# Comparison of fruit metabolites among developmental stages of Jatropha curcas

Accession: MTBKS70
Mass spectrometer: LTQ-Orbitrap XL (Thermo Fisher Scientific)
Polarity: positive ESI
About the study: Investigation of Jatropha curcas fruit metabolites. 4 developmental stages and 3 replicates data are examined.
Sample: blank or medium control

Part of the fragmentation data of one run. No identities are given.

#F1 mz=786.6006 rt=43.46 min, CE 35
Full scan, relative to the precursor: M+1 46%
m/e: 330.7233 502.3447 506.3018 520.3167 523.7653 524.4027 603.1373 625.2004 644.1810 768.1702
Abund: 114 761 933 152 228 999 201 107 107 215

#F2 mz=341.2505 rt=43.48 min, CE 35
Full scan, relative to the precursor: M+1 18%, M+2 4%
m/e: 121.0739 135.1355 149.0920 245.1870 247.2283 323.2528 324.2631
Abund: 78 107 44 82 165 999 144

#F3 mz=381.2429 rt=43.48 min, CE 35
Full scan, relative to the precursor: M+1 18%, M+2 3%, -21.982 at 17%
m/e: 311.9959 313.0008 313.9799 363.2663 364.3822
Abund: 999 99 73 339 75

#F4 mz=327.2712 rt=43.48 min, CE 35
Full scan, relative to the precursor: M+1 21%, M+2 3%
m/e: 129.0608 143.1182 213.1819 227.1447 249.2674 309.2565 310.3203
Abund: 60 57 78 58 84 999 183

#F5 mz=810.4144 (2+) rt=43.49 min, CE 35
m/e: 666.0734 680.1328 722.6780 736.3994 737.0053 788.0905 802.0025 1164.5059 1165.4736 1221.5417
Abund: 249 967 246 999 681 249 635 306 206 154

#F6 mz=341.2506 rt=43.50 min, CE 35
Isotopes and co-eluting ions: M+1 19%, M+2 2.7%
m/e: 121.0358 135.1619 149.1224 245.1673 247.2588 323.2150 324.2695
Abund: 110 119 47 83 168 999 140

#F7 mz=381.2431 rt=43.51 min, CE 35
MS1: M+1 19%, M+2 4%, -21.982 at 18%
m/e: 312.0306 313.0357 313.9250 363.2863 364.2625
Abund: 999 133 84 338 101

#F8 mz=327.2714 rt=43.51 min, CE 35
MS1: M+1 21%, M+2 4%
m/e: 129.1125 143.0722 213.2122 227.1008 249.2541 291.3201 307.1715 309.2477 310.3707
Abund: 51 56 81 62 81 42 46 999 144

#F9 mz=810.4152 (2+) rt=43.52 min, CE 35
m/e: 666.0501 679.8889 680.5222 722.6961 736.3414 737.0101 801.7250 802.4921 1164.4199 1165.4912
Abund: 261 551 361 235 999 793 573 171 344 202

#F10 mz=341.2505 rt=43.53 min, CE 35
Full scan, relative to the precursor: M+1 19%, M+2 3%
m/e: 121.0953 149.0838 245.1581 247.1982 323.2440 324.2986
Abund: 101 56 97 184 999 112

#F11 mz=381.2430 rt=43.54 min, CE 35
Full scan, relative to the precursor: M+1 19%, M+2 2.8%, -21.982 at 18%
m/e: 311.9531 312.9346 314.0627 363.2145 364.3036
Abund: 999 137 86 373 97

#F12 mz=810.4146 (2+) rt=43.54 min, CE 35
m/e: 666.0970 680.0744 722.6163 736.2955 737.0760 787.8841 788.5341 801.7167 1164.4308 1165.4666
Abund: 200 893 220 999 959 183 163 204 327 216

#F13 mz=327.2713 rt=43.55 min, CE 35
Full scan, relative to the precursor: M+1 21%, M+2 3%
m/e: 129.1165 143.0883 213.1347 227.1246 291.3493 309.1713
Abund: 53 45 57 54 42 999

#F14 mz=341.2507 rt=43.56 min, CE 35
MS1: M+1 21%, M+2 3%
m/e: 121.0803 135.1785 149.1851 245.1066 247.1963 323.2314 324.2635
Abund: 103 94 41 99 164 999 151

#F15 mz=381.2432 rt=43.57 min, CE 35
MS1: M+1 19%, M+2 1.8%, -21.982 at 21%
m/e: 311.9458 312.9722 314.0078 363.2103 364.2680
Abund: 999 118 72 335 96

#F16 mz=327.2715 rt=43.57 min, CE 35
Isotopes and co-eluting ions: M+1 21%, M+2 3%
m/e: 129.1689 213.0330 227.1508 249.2047 309.1207 310.2254
Abund: 50 62 46 88 999 171

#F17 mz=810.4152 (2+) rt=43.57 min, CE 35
m/e: 666.0811 679.8730 680.4968 722.6403 736.3257 736.9722 788.0822 801.7585 802.6041 1164.4919
Abund: 266 701 432 233 979 999 254 680 262 370

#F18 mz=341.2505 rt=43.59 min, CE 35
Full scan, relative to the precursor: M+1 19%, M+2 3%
m/e: 121.0846 135.1783 245.1866 247.2215 323.2681 324.3192
Abund: 79 90 72 168 999 153

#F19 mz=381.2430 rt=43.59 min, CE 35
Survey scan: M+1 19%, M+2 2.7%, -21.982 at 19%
m/e: 311.9599 312.9862 313.9435 363.2660 364.2729
Abund: 999 141 82 384 108

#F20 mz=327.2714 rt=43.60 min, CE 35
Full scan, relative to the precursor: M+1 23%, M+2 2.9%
m/e: 129.0160 143.0448 213.0732 227.1471 249.2194 309.1713 310.1901
Abund: 59 56 85 48 70 999 162

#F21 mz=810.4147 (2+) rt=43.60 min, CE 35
m/e: 665.9325 679.8238 680.4685 736.3708 737.0174 788.4715 801.8174 1065.4935 1164.4314 1165.5129
Abund: 192 550 477 999 815 165 582 168 368 178

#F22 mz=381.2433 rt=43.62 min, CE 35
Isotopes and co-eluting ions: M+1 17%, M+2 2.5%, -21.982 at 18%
m/e: 311.9330 312.9943 313.9976 363.1979 364.3269
Abund: 999 127 74 335 90

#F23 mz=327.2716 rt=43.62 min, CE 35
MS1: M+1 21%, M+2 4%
m/e: 129.1038 143.0341 213.1666 227.1588 249.2199 291.2963 309.1461 310.2176
Abund: 50 50 63 51 79 43 999 134

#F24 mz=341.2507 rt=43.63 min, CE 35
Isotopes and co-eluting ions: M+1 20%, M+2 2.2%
m/e: 121.0768 135.0952 245.1676 247.2492 323.2545 324.2866
Abund: 73 90 48 124 999 104

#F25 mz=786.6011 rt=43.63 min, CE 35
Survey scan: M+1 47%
m/e: 267.1545 447.3831 502.3319 506.3304 520.2938 524.2571 650.9783 752.6313 768.4178 777.1723
Abund: 159 134 712 265 186 999 293 190 399 109

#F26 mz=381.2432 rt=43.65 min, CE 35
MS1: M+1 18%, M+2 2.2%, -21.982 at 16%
m/e: 311.9428 312.9506 313.9853 363.2451 364.2138
Abund: 999 126 92 307 88

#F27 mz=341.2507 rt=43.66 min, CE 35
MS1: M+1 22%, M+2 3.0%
m/e: 121.1217 135.1330 245.2182 247.2166 299.2131 322.6947 323.3105 324.2912
Abund: 71 72 43 114 41 71 999 137

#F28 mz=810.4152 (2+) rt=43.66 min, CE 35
m/e: 666.2309 679.8224 680.4374 736.3581 737.0032 788.1025 801.8354 1065.4369 1164.5029 1165.5398
Abund: 243 479 421 999 803 237 605 152 341 181

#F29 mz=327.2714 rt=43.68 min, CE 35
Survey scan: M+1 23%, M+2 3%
m/e: 129.0470 213.1840 227.1616 249.2944 309.2051 310.3175
Abund: 46 71 56 61 999 152

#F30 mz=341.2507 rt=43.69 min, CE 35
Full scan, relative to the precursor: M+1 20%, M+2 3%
m/e: 121.0677 135.1169 247.1714 299.2348 323.2161 324.2596
Abund: 61 67 95 42 999 172

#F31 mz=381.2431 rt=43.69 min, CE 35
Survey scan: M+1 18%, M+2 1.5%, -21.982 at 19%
m/e: 312.1143 312.9560 363.2328
Abund: 145 345 999

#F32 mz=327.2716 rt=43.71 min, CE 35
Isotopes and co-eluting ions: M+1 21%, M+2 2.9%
m/e: 129.0862 143.1766 213.0761 227.0585 249.2704 291.1790 309.2162 310.2444
Abund: 62 45 93 60 82 48 999 155

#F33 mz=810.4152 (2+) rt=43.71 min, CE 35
m/e: 680.0264 681.0382 722.6911 736.3918 737.0449 788.5388 801.8374 1065.4460 1164.4221 1165.5951
Abund: 822 161 243 999 837 158 222 134 293 177

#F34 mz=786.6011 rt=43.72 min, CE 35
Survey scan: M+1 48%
m/e: 502.5281 523.5817 524.3328 732.3963 748.8892 749.9203 750.9773 767.1727 768.2723 769.2592
Abund: 441 418 761 166 823 999 226 437 300 196

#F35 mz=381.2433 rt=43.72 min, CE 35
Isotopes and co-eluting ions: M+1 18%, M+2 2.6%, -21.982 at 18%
m/e: 311.9579 313.0348 363.2357
Abund: 149 368 999

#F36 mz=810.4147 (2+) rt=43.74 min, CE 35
m/e: 665.7834 666.5781 680.0655 722.6261 736.5784 737.5226 788.0217 801.9319 1164.5154 1165.5060
Abund: 81 92 492 145 999 230 157 114 174 128

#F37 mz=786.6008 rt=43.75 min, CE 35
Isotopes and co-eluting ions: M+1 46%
m/e: 502.3327 506.3766 523.2635 524.3360 539.3506 748.4193 749.1669 750.0991 766.3223 767.4939
Abund: 539 341 774 999 319 453 608 893 923 705

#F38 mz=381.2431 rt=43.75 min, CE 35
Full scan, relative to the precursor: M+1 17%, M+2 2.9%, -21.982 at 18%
m/e: 311.9837 312.9178 363.2020
Abund: 126 396 999

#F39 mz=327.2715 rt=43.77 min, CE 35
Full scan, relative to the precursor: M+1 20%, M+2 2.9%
m/e: 128.9839 213.1799 227.0546 249.2607 309.1681 310.1946
Abund: 51 56 52 73 999 169

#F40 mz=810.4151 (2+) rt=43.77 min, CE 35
m/e: 666.0289 679.8277 680.6330 722.5974 736.6085 737.5847 788.0989 802.0135 1164.4861 1165.4717
Abund: 110 309 287 163 999 169 155 126 193 123

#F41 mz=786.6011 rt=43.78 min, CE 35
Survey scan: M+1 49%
m/e: 502.4062 523.4960 524.3839 525.3734 732.3306 748.9227 750.0143 750.8923 766.6436 767.7039
Abund: 668 381 604 370 320 668 999 466 292 539

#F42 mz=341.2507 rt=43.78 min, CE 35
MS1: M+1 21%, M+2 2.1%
m/e: 121.0898 135.1375 247.3094 305.3165 323.2148
Abund: 43 45 75 46 999

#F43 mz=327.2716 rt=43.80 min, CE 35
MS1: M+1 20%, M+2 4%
m/e: 129.1104 213.0319 227.0909 249.0499 309.1162 310.2065
Abund: 54 72 58 88 999 143

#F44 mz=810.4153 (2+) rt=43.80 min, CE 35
m/e: 680.0331 681.0181 736.3792 737.0361 787.8990 788.5399 801.7266 1065.4757 1164.4187 1165.5237
Abund: 863 193 999 851 163 139 237 162 331 227

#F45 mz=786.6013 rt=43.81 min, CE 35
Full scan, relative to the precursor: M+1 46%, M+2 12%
m/e: 502.3506 503.4258 506.2692 523.3375 524.3150 749.0118 750.2339 751.1572 767.4163 768.4648
Abund: 298 166 389 638 999 717 656 177 326 354

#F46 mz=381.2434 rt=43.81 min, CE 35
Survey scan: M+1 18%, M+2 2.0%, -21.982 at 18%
m/e: 312.0428 312.9612 363.2205
Abund: 142 360 999

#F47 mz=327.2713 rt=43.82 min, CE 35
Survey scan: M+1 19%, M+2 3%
m/e: 129.0882 143.0243 213.1385 227.1755 249.2176 309.1559 310.2052
Abund: 52 58 60 43 68 999 149

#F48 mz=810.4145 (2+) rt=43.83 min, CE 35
m/e: 665.9250 679.8035 680.5449 722.5894 736.6009 737.5797 788.2430 801.8134 1164.4683 1165.5518
Abund: 93 276 243 107 999 158 114 101 175 87

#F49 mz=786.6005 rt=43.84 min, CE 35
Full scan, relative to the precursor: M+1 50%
m/e: 502.3675 506.3246 523.3245 524.3958 541.1028 749.0276 750.1462 751.0112 766.2203 767.4805
Abund: 716 240 519 999 223 756 362 246 214 637

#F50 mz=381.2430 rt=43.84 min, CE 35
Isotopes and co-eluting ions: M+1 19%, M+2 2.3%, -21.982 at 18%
m/e: 312.1540 312.9984 363.2451
Abund: 168 351 999

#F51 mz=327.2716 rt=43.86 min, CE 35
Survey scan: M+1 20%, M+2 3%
m/e: 129.0753 143.1442 213.1360 227.0684 249.1690 309.1539 310.3188
Abund: 47 46 73 63 87 999 161

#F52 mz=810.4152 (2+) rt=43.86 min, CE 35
m/e: 666.0349 680.0444 681.0459 722.5948 736.5818 737.5121 788.0837 802.1823 1164.4215 1165.4641
Abund: 135 566 98 124 999 192 156 93 186 126

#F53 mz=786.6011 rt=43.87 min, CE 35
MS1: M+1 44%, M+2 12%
m/e: 502.3524 503.6553 507.4572 523.1295 524.4451 749.1145 750.1332 766.1822 767.3502 769.1813
Abund: 640 264 252 873 999 793 541 440 548 324

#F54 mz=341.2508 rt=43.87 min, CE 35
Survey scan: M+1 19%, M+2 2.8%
m/e: 121.1216 135.0983 299.2505 305.2574 323.2332
Abund: 43 47 43 46 999

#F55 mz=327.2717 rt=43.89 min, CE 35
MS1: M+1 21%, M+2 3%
m/e: 129.0083 143.1525 213.0447 227.1717 249.0977 281.1363 291.2247 309.2561 310.2032
Abund: 69 48 81 61 103 44 46 999 155

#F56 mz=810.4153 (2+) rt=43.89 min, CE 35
m/e: 666.0496 679.8763 680.5411 736.2933 736.9630 737.6069 787.9382 802.0524 1164.4370 1165.4983
Abund: 202 466 428 999 678 286 179 177 310 163

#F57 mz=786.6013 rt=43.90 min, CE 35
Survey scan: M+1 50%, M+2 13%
m/e: 502.3718 503.2670 506.4661 507.3383 523.4800 524.3282 748.9422 749.9854 767.4890 769.5146
Abund: 419 581 553 475 497 991 551 999 751 620

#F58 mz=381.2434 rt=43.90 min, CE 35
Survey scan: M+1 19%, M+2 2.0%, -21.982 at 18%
m/e: 311.9662 312.9292 363.2127
Abund: 151 429 999

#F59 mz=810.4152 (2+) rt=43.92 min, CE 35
m/e: 679.7674 680.5359 736.5765 737.5652 788.0385 793.4089 801.7454 1065.4578 1164.4597 1165.5581
Abund: 275 265 999 156 158 83 150 86 159 119

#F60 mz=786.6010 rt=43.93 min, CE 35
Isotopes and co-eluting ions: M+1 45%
m/e: 502.3628 506.3551 520.3353 523.1201 524.1069 749.3013 750.2023 766.4160 767.3223 769.4509
Abund: 906 797 473 692 999 402 652 479 664 475

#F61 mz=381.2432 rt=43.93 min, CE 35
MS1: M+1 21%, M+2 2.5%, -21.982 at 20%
m/e: 311.8789 313.0093 363.2108
Abund: 157 445 999

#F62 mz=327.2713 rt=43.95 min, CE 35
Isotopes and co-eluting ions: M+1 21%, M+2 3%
m/e: 129.0815 143.0645 213.0295 227.0002 249.2472 309.1792 310.1973
Abund: 52 46 72 56 75 999 144

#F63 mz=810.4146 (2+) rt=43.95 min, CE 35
m/e: 680.1148 681.0681 722.6329 736.4457 737.1285 787.8467 801.8679 1065.4019 1164.4757 1165.5044
Abund: 721 135 176 999 607 129 209 123 284 152

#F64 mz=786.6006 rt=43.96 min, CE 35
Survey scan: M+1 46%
m/e: 502.1608 506.3242 523.9531 524.6539 525.5135 548.4000 750.8532 766.3762 767.4666 768.5067
Abund: 952 487 975 772 369 418 384 417 710 999

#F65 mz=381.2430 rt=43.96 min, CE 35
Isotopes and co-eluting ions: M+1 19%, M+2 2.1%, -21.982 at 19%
m/e: 311.9984 313.0325 363.1934
Abund: 152 396 999

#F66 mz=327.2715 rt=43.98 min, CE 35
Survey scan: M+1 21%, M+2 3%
m/e: 129.0225 213.1058 227.1941 249.1364 291.0807 309.1592 310.2314
Abund: 47 58 60 88 46 999 146

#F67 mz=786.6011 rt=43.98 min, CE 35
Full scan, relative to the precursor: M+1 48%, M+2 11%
m/e: 502.2495 506.4966 524.3461 593.5491 645.9695 739.5026 749.9078 766.7756 767.4318 768.4443
Abund: 526 426 999 291 258 270 890 288 366 521

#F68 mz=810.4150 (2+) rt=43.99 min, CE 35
m/e: 666.5579 679.8122 680.6089 722.6502 736.5605 737.5126 787.8515 801.7525 1164.4006 1165.5366
Abund: 90 294 342 121 999 217 93 133 184 115

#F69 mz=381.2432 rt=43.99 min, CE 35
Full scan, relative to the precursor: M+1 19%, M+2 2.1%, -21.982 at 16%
m/e: 311.9966 312.9701 363.1884
Abund: 121 414 999

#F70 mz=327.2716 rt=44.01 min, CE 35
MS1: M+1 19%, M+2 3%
m/e: 129.0737 143.0470 213.0508 226.9102 249.1250 291.1477 309.1630 310.2078
Abund: 49 44 87 52 95 40 999 165

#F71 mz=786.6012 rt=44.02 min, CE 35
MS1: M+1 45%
m/e: 502.1875 506.5270 523.0435 524.3989 608.6199 673.1312 740.2499 748.7623 750.0673 766.9467
Abund: 532 701 275 999 260 254 288 521 317 269

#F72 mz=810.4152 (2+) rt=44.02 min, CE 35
m/e: 665.9949 680.0397 681.1254 722.3999 736.5394 737.5304 788.0547 801.9589 1164.3899 1165.4744
Abund: 139 523 80 89 999 200 186 123 164 120

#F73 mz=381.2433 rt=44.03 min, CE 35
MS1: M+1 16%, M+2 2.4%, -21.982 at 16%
m/e: 312.1293 313.0322 363.2314
Abund: 161 335 999

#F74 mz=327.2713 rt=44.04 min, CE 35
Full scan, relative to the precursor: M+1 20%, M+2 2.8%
m/e: 129.0303 213.0798 227.1389 249.1580 291.2207 309.1542 310.2276
Abund: 47 66 42 84 44 999 156

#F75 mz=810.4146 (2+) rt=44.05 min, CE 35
m/e: 679.7791 680.5424 722.6065 736.5546 737.5141 787.8567 801.7675 1164.4470 1165.5325 1221.4603
Abund: 271 328 132 999 235 106 124 200 130 95

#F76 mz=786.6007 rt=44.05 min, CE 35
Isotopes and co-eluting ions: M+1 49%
m/e: 502.4497 506.5152 519.4948 523.9668 548.1689 749.0266 750.1369 767.2820 768.2828 769.5808
Abund: 999 761 300 541 320 452 588 322 635 326

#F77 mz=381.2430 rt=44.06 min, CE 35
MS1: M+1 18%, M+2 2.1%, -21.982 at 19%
m/e: 311.9981 312.9499 363.2294
Abund: 154 398 999

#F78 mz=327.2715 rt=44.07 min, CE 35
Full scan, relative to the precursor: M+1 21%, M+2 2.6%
m/e: 128.9941 213.1382 227.1250 249.2826 291.2952 309.1770 310.2137
Abund: 44 58 50 66 41 999 152

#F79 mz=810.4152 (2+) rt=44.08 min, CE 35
m/e: 679.7687 680.6234 722.5659 736.5674 737.5499 787.7990 788.5316 801.7205 1164.4595 1165.4745
Abund: 322 391 144 999 220 101 115 143 222 112

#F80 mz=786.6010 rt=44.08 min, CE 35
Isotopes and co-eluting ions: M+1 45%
m/e: 502.4247 506.4835 507.3682 519.2382 524.3749 614.6263 765.9502 767.0790 767.8936 769.5386
Abund: 744 388 238 228 999 290 286 432 538 323

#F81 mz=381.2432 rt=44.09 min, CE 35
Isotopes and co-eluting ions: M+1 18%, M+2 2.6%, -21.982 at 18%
m/e: 311.9431 313.0609 363.2149
Abund: 154 391 999

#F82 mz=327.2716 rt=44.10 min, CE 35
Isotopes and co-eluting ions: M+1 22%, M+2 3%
m/e: 143.1511 213.0597 215.0630 227.0490 233.0418 309.1689 310.1726
Abund: 49 69 51 66 49 999 172

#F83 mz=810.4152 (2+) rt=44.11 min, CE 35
m/e: 666.0988 680.0598 681.1296 722.9699 736.3459 737.1269 788.5103 801.7358 1164.4507 1165.5280
Abund: 209 786 180 194 992 999 198 245 320 215

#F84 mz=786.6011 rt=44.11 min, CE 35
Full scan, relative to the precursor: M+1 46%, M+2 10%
m/e: 502.4908 506.4052 519.9492 524.3187 673.3300 749.5621 766.2784 767.5479 768.4371 769.3818
Abund: 659 526 375 999 519 464 538 863 497 785

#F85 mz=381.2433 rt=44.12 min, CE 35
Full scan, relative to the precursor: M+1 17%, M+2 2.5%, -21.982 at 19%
m/e: 311.9785 313.0429 363.2000
Abund: 92 327 999

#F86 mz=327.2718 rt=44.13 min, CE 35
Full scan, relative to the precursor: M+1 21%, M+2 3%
m/e: 129.0685 143.0790 213.0864 215.1524 227.1155 233.0629 249.2335 291.1352 309.1345 310.1810
Abund: 71 53 58 94 56 75 74 59 999 194

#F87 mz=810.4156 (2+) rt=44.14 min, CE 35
m/e: 666.0223 680.0546 681.0490 722.6861 736.3285 737.0673 788.6617 801.7083 1164.4048 1165.4611
Abund: 177 799 226 210 969 999 160 223 276 197

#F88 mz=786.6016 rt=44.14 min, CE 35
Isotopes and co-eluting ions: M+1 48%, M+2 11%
m/e: 501.8782 502.4786 506.4649 519.1037 524.6220 645.0065 695.9014 741.1845 767.7807 768.8878
Abund: 783 975 435 386 644 372 339 343 999 724

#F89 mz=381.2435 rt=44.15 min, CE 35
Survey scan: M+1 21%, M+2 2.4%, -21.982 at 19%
m/e: 312.1490 312.9908 363.2463
Abund: 202 338 999

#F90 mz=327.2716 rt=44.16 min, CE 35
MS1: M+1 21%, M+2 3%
m/e: 128.9704 143.0537 213.0454 215.0629 227.0527 228.0833 233.0798 249.1555 309.1726 310.2720
Abund: 56 47 64 88 55 43 100 86 999 155

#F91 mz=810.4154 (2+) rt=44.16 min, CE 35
m/e: 680.0407 680.9831 722.6264 736.5798 737.6147 788.0587 802.0377 1065.4978 1164.4927 1165.5474
Abund: 503 87 119 999 143 143 131 86 202 113

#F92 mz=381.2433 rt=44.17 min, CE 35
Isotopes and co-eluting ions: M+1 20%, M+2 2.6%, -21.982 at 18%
m/e: 311.9329 312.9547 313.9718 363.2276 364.3022
Abund: 999 130 96 294 81

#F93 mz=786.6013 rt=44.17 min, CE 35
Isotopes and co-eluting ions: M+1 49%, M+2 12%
m/e: 502.4843 506.2651 520.2038 524.2797 606.4639 750.8713 754.7094 767.6990 768.7041 769.5837
Abund: 999 528 169 972 172 190 166 326 196 172

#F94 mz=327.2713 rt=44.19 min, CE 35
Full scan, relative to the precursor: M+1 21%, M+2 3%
m/e: 129.0842 213.0510 215.0640 227.0232 228.1303 233.1141 249.2217 291.1878 309.2726 310.1863
Abund: 50 102 153 64 52 126 105 65 999 232

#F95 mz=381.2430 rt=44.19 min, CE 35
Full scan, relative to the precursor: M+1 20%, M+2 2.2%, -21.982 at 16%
m/e: 311.9339 312.9967 314.0443 363.2048 364.3658
Abund: 999 127 89 312 93

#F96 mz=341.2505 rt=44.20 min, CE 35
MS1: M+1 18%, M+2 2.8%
m/e: 121.0720 247.2261 259.1244 299.1684 323.2357 324.2692
Abund: 94 190 48 111 999 174

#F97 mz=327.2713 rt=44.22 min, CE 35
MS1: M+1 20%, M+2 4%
m/e: 129.0307 213.0695 215.1547 227.0918 229.1217 233.0452 249.2170 291.0770 309.1548 310.2639
Abund: 53 64 105 64 44 86 71 50 999 166

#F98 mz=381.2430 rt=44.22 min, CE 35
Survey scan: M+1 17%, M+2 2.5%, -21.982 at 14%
m/e: 311.9684 312.9523 313.9464 363.2692 364.3347
Abund: 999 138 77 336 73

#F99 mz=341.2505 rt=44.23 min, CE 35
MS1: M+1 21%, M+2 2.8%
m/e: 149.1505 247.2343 299.3338 323.2324 324.3490
Abund: 42 174 112 999 203

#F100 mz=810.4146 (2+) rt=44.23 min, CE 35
m/e: 666.0807 679.8602 680.5235 722.3486 736.5283 737.4109 788.1527 801.8060 1164.4313 1165.4889
Abund: 156 358 245 105 999 101 174 375 229 118

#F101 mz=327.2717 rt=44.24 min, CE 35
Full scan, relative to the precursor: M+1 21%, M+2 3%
m/e: 129.0960 143.1607 213.1134 215.1139 227.1834 233.1000 249.0775 291.1581 309.1527 310.2853
Abund: 59 44 66 89 62 71 99 53 999 181

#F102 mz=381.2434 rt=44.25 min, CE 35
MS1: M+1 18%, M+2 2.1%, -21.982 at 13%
m/e: 311.9216 313.0224 314.0551 363.2835 364.3199
Abund: 999 104 84 325 73

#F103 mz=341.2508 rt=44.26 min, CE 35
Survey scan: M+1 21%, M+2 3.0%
m/e: 121.0915 149.1491 247.1915 259.2568 299.2516 323.2665 324.2949
Abund: 90 50 195 55 114 999 138

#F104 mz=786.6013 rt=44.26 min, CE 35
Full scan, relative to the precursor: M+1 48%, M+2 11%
m/e: 443.3601 502.4219 506.5646 524.2943 674.0229 712.0869 740.8372 767.8023 768.4106 769.4092
Abund: 230 999 547 704 168 192 168 222 279 244

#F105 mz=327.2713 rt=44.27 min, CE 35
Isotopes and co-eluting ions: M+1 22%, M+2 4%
m/e: 129.0556 143.1558 213.0114 215.0543 226.9893 233.0745 249.2747 291.1662 309.1660 310.2640
Abund: 46 44 76 56 60 50 68 51 999 162

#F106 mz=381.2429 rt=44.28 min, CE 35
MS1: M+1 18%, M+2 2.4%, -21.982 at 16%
m/e: 311.9583 312.9986 314.0080 363.2765 364.3692
Abund: 999 119 83 319 66

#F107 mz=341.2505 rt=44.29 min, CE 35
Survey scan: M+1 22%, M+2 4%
m/e: 121.0846 135.0704 187.0728 247.2578 259.1463 299.2324 323.2378 324.2936
Abund: 99 111 44 202 47 115 999 168

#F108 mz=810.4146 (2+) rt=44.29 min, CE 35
m/e: 665.8223 679.8749 680.5112 736.3792 737.0259 788.4968 801.7790 802.4512 1164.4651 1165.5254
Abund: 172 599 386 999 783 168 489 164 353 210

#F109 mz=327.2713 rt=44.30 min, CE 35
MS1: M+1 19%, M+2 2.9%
m/e: 128.9834 143.0345 213.0966 215.1608 227.1018 249.2339 309.1553 310.2023
Abund: 54 48 58 41 61 71 999 167

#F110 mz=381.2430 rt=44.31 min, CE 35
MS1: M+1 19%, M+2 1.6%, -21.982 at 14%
m/e: 311.9384 312.9995 314.0585 363.2059 364.2914
Abund: 999 130 85 332 85

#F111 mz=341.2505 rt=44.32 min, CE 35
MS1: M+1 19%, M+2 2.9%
m/e: 121.0683 135.0775 149.1464 247.2309 299.1936 323.2272 324.2183
Abund: 100 122 44 181 102 999 153

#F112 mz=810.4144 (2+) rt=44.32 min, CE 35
m/e: 666.0701 679.8774 680.5068 722.6394 736.6506 787.9548 801.9238 1164.4534 1165.4083 1221.5322
Abund: 149 357 191 123 999 118 387 182 114 93

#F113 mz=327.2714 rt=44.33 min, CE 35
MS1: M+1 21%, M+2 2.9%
m/e: 129.0200 143.0677 213.0573 227.0844 249.1978 291.3068 308.6715 309.2902 310.3177
Abund: 63 50 85 64 83 42 181 999 168

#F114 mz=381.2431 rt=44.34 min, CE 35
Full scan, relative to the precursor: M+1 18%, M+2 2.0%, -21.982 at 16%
m/e: 311.9541 312.9733 313.9360 363.2226 364.3503
Abund: 999 140 84 255 59

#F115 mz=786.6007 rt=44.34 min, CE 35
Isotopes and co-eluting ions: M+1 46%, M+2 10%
m/e: 307.1968 317.8855 502.3091 506.4705 523.8274 524.6093 673.6208 725.3345 767.4392 769.3807
Abund: 415 331 995 543 652 999 408 372 470 548

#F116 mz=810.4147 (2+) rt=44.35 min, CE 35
m/e: 666.0646 680.1675 722.6361 736.3592 737.0782 801.7643 802.4709 1065.3962 1164.4404 1165.5920
Abund: 194 999 210 952 715 447 183 175 320 197

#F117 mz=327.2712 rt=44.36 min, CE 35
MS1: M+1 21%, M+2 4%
m/e: 129.0937 155.0630 213.0795 227.0615 249.0811 291.2562 309.1541 310.2063
Abund: 58 41 80 75 94 40 999 174

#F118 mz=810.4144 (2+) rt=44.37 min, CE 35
m/e: 666.0490 680.0575 681.0393 722.6038 736.3569 737.1320 787.8244 801.6748 1164.5012 1165.5364
Abund: 225 851 181 228 955 999 183 208 296 204
